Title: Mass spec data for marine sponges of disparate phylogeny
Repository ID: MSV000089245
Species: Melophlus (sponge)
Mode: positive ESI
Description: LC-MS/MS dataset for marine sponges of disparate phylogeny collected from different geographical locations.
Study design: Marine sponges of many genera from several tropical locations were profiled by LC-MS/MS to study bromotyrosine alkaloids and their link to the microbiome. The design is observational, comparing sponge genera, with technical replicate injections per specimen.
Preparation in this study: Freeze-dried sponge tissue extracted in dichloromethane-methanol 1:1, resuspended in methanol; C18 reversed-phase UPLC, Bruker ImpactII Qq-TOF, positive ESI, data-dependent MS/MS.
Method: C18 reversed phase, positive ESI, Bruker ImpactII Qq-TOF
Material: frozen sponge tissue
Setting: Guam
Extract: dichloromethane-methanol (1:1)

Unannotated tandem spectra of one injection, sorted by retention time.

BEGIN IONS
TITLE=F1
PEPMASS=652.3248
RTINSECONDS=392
126.0545 31
138.0543 14
144.0649 7
168.0649 11
186.0755 20
204.0859 100
205.0894 8
366.1389 9
498.1812 4
528.1917 10
END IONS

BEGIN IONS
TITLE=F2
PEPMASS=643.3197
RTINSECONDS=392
126.0546 29
138.0545 14
144.0649 8
168.0649 12
186.0756 19
204.0861 100
205.0894 9
366.1394 6
528.1925 12
END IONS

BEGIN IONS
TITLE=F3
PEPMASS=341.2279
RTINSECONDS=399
163.0721 21
177.0879 6
233.1504 85
234.1524 9
247.1661 10
265.1767 8
277.1768 41
309.2030 100
310.2062 17
END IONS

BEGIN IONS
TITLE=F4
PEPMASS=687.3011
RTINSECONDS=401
126.0545 29
138.0546 22
144.0654 8
145.0499 5
168.0651 14
186.0760 26
204.0863 100
205.0893 8
366.1407 5
388.1092 4
528.1911 8
687.3023 18
END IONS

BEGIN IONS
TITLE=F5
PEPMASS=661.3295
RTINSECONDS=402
126.0548 31
138.0548 15
144.0656 7
168.0652 11
186.0760 20
204.0864 100
205.0897 8
366.1398 7
528.1926 10
END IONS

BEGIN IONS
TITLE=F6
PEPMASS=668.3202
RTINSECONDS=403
126.0548 31
138.0547 16
144.0651 8
168.0652 14
186.0757 23
204.0864 100
205.0898 9
366.1401 6
528.1924 5
END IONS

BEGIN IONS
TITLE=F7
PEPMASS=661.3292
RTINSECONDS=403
126.0546 34
138.0546 16
144.0650 7
168.0648 12
186.0757 21
204.0862 100
205.0893 10
366.1393 7
528.1928 9
END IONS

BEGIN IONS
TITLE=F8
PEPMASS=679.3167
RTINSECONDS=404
83.0489 4
126.0545 31
138.0546 20
144.0648 11
145.0490 5
168.0651 17
186.0758 26
204.0863 100
205.0897 12
307.2405 4
366.1403 6
388.1090 7
528.1940 5
550.1619 7
679.3214 31
END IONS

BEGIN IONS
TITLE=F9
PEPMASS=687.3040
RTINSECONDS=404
126.0546 26
128.1429 4
138.0546 20
144.0652 9
168.0652 14
186.0753 25
204.0862 100
205.0891 10
366.1392 6
528.1917 9
687.3066 13
END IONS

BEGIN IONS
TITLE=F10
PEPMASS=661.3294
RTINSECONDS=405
126.0545 31
138.0545 13
144.0650 7
168.0650 11
186.0755 19
204.0860 100
205.0894 9
366.1393 7
528.1927 10
END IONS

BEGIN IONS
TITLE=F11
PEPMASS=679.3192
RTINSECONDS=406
83.0491 7
126.0544 29
127.0380 4
138.0544 20
144.0651 11
168.0648 20
186.0754 26
204.0860 100
205.0893 9
286.0764 7
307.2417 7
366.1396 7
388.1080 14
405.3139 5
489.1570 5
550.1628 14
551.1645 5
610.1819 4
679.3214 53
END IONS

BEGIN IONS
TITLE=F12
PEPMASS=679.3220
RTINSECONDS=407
83.0490 11
109.1007 4
126.0546 28
135.1163 4
138.0543 21
144.0646 13
168.0648 14
186.0754 33
187.0784 4
204.0859 82
205.0892 8
286.0766 14
298.0776 5
307.2408 12
308.2445 4
325.2520 6
366.1386 4
388.1076 24
389.1098 5
405.3138 8
429.1341 8
489.1545 9
549.1789 4
550.1615 20
551.1651 9
552.1625 5
610.1843 7
679.3221 100
END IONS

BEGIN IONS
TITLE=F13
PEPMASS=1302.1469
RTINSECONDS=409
126.0547 6
138.0543 5
168.0652 8
186.0756 8
204.0860 100
205.0891 8
300.1074 4
336.1291 7
366.1391 15
462.1606 4
498.1820 5
528.1922 37
529.1956 8
624.2128 12
660.2349 8
END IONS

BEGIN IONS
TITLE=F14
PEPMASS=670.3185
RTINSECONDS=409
83.0493 4
126.0545 30
138.0544 16
144.0649 6
168.0649 15
186.0757 23
204.0861 100
205.0894 10
366.1398 5
437.3400 7
528.1925 7
550.1618 4
670.3184 13
END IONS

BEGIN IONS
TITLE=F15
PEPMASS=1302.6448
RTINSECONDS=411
126.0545 7
138.0541 5
168.0648 8
186.0754 9
204.0860 100
205.0894 8
336.1286 6
366.1390 15
498.1810 6
528.1926 40
529.1959 8
624.2139 12
660.2352 8
END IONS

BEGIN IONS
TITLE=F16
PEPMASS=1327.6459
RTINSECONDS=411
126.0548 6
138.0547 5
168.0651 8
186.0755 9
204.0862 100
205.0897 11
336.1292 6
366.1396 14
498.1805 6
528.1923 39
529.1960 11
624.2136 11
625.2186 4
660.2347 8
END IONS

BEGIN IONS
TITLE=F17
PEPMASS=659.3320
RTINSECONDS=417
126.0546 33
138.0545 16
144.0651 8
168.0651 13
186.0755 22
204.0860 100
205.0895 10
366.1394 7
528.1919 12
END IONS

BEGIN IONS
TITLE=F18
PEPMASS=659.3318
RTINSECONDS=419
126.0543 32
138.0542 17
144.0648 8
168.0647 13
186.0753 22
204.0857 100
205.0892 9
366.1389 6
528.1912 12
END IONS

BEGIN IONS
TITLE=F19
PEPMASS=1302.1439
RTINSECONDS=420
126.0544 7
138.0543 4
168.0645 8
186.0751 9
204.0856 100
205.0889 9
300.1065 4
336.1281 8
366.1387 17
462.1601 4
498.1812 7
528.1914 40
529.1951 10
624.2125 13
660.2336 10
END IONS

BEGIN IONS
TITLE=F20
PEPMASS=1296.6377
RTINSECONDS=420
126.0546 7
138.0543 5
168.0650 7
186.0752 10
204.0857 100
205.0890 7
336.1284 6
366.1385 15
498.1801 6
528.1912 39
529.1958 8
624.2122 11
660.2341 8
END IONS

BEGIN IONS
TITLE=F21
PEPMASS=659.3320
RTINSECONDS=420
126.0546 33
138.0546 17
144.0650 7
168.0651 13
186.0756 21
204.0861 100
205.0896 9
366.1396 6
528.1920 12
END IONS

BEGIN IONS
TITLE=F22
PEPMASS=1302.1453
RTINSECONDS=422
126.0546 6
138.0546 4
168.0651 9
186.0753 10
204.0860 100
205.0893 9
336.1290 7
366.1395 17
498.1824 6
528.1923 42
529.1959 9
624.2134 12
625.2170 4
660.2349 9
END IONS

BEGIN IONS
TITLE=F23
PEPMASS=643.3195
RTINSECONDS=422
126.0546 31
138.0545 15
144.0652 6
168.0651 11
186.0758 19
204.0861 100
205.0894 9
366.1397 7
423.3258 4
528.1925 9
END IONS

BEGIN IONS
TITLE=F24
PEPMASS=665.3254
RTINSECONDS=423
126.0545 33
138.0547 20
144.0652 10
145.0494 4
168.0649 16
186.0761 29
204.0864 100
205.0898 9
286.0772 7
366.1402 6
388.1098 6
528.1945 6
550.1624 5
663.3110 7
663.8126 5
665.3264 34
END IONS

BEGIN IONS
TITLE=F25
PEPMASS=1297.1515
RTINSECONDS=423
126.0545 7
138.0543 6
168.0655 8
186.0759 9
204.0862 100
205.0892 10
336.1289 5
366.1394 15
498.1822 5
528.1927 37
529.1954 8
624.2138 13
660.2351 8
END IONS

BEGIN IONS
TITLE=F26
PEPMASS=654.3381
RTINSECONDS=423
126.0545 27
138.0547 15
144.0654 6
168.0654 12
186.0756 20
204.0862 100
205.0895 9
366.1393 11
528.1921 6
END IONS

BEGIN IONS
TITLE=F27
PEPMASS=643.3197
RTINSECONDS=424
126.0546 32
138.0546 14
144.0650 8
168.0651 11
186.0758 19
204.0863 100
205.0898 9
366.1399 7
423.3261 4
528.1929 10
END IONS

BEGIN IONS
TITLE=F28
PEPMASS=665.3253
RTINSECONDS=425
126.0547 30
138.0546 19
144.0651 10
168.0652 15
186.0757 23
204.0863 100
205.0897 10
286.0780 5
366.1407 6
388.1095 4
528.1926 6
550.1640 4
663.3100 12
663.8134 10
665.3259 21
END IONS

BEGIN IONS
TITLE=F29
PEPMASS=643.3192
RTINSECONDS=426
126.0548 32
138.0546 16
144.0652 7
168.0652 12
186.0757 20
204.0864 100
205.0896 9
366.1399 6
528.1930 11
END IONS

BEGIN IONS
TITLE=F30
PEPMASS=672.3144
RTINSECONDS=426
83.0491 10
126.0546 33
138.0548 24
144.0648 11
168.0650 20
186.0758 32
204.0865 100
205.0898 12
286.0771 8
366.1400 6
388.1104 9
429.1359 5
489.1572 6
528.1943 4
550.1625 15
551.1660 4
672.3163 70
END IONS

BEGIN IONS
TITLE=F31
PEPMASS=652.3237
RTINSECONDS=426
126.0547 29
138.0547 14
144.0652 6
168.0650 10
186.0757 17
204.0863 100
205.0901 9
366.1399 7
423.3258 4
528.1934 11
END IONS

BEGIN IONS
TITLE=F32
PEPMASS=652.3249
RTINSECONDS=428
126.0547 30
138.0545 14
144.0653 6
168.0652 10
186.0758 19
204.0863 100
205.0898 9
366.1400 8
423.3259 5
528.1933 11
END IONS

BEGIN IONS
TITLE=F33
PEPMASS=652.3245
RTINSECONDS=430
126.0546 29
138.0546 15
144.0654 7
168.0652 11
186.0757 18
204.0862 100
205.0895 9
366.1397 7
528.1925 11
END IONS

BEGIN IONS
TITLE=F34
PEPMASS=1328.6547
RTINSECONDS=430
126.0545 7
138.0544 5
168.0653 9
186.0757 9
204.0863 100
205.0898 11
300.1088 4
336.1287 7
366.1399 17
462.1606 5
498.1815 5
528.1929 40
529.1963 10
624.2147 13
625.2186 4
660.2358 7
END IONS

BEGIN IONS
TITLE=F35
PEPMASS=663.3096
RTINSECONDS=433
83.0489 5
126.0542 32
138.0545 21
144.0650 9
168.0649 16
186.0758 27
204.0859 100
205.0894 12
286.0763 6
366.1384 7
388.1079 6
528.1931 6
550.1611 6
663.3099 38
END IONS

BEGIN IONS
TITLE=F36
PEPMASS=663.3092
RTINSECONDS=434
83.0494 5
126.0544 31
127.0385 5
135.1161 4
138.0543 24
144.0651 12
145.0487 4
168.0647 15
186.0754 27
204.0858 100
205.0889 10
286.0766 8
366.1386 6
388.1078 7
438.3456 5
439.3207 4
489.1562 4
528.1921 5
550.1625 5
663.3099 35
END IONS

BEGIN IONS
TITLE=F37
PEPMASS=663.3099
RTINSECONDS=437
126.0545 31
138.0543 19
144.0651 9
168.0646 14
186.0754 23
204.0861 100
205.0893 10
366.1394 6
439.3203 7
528.1913 5
663.3098 19
END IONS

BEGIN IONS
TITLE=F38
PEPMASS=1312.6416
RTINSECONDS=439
126.0549 6
168.0652 9
186.0757 11
204.0862 100
205.0888 9
300.1081 4
336.1291 7
366.1397 17
462.1612 4
498.1821 6
528.1924 44
529.1954 10
624.2147 12
660.2347 7
END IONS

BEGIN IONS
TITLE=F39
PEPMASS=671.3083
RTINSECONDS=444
97.0274 4
126.0542 34
127.0386 8
138.0540 24
144.0652 9
145.0491 5
168.0649 18
186.0755 28
189.1627 4
204.0859 100
205.0699 14
205.0888 8
286.0763 6
366.1390 7
388.1089 7
451.3199 5
528.1927 8
550.1626 6
671.3074 39
END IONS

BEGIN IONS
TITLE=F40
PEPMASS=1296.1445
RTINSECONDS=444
126.0544 7
138.0544 4
168.0646 7
186.0753 8
204.0856 100
205.0892 8
336.1285 5
366.1387 16
498.1808 6
528.1918 44
529.1951 8
624.2126 10
660.2344 8
END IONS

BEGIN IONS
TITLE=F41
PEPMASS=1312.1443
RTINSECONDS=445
126.0544 7
138.0543 5
168.0648 8
186.0754 10
204.0859 100
205.0892 9
336.1289 6
366.1389 16
498.1815 5
528.1918 44
529.1956 10
624.2133 11
660.2357 8
END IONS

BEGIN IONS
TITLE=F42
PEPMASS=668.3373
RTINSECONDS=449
126.0543 31
138.0544 16
144.0651 8
168.0650 13
186.0755 20
204.0857 100
205.0891 9
366.1389 8
528.1915 8
END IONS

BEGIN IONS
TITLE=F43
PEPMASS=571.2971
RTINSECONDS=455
84.0447 4
126.0544 38
138.0544 21
144.0647 10
168.0650 16
186.0754 22
204.0858 100
205.0886 8
366.1393 17
462.1605 5
END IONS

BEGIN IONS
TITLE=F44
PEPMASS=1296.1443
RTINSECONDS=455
126.0544 7
138.0545 6
168.0650 8
186.0752 9
204.0857 100
205.0892 7
300.1068 4
336.1278 6
366.1387 16
498.1817 5
528.1915 41
529.1953 8
624.2127 16
660.2341 9
END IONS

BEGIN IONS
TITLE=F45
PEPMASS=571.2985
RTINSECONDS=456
126.0545 43
138.0539 27
144.0650 9
168.0645 17
186.0751 22
204.0858 100
205.0894 9
366.1392 19
462.1610 4
END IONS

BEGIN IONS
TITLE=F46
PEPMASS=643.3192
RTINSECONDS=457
126.0542 32
138.0541 15
144.0650 6
168.0648 11
186.0754 19
204.0857 100
205.0889 9
366.1398 7
528.1922 10
END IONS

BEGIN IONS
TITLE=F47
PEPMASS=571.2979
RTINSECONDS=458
126.0547 42
138.0545 25
144.0650 11
168.0652 17
186.0760 20
204.0863 100
205.0897 10
366.1398 19
END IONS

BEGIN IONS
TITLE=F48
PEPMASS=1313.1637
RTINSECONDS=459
126.0549 5
138.0541 4
168.0651 8
186.0758 9
204.0862 100
205.0900 6
300.1079 4
336.1288 7
366.1392 15
498.1821 6
528.1933 40
529.1957 8
624.2145 16
660.2354 9
END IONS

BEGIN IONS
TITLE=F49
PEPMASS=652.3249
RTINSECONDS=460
126.0549 30
138.0547 16
144.0654 7
168.0653 13
186.0760 20
204.0865 100
205.0899 9
366.1396 9
437.3425 8
455.3526 4
528.1941 5
END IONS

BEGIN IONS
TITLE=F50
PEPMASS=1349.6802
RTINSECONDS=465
126.0544 9
138.0542 6
168.0650 10
186.0756 13
204.0861 100
205.0893 9
366.1390 13
528.1926 28
529.1958 6
624.2137 13
660.2354 10
END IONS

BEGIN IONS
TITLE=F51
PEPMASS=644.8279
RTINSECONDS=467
126.0543 30
138.0543 16
144.0648 7
168.0648 11
186.0754 19
204.0859 100
205.0891 10
366.1394 7
528.1923 14
END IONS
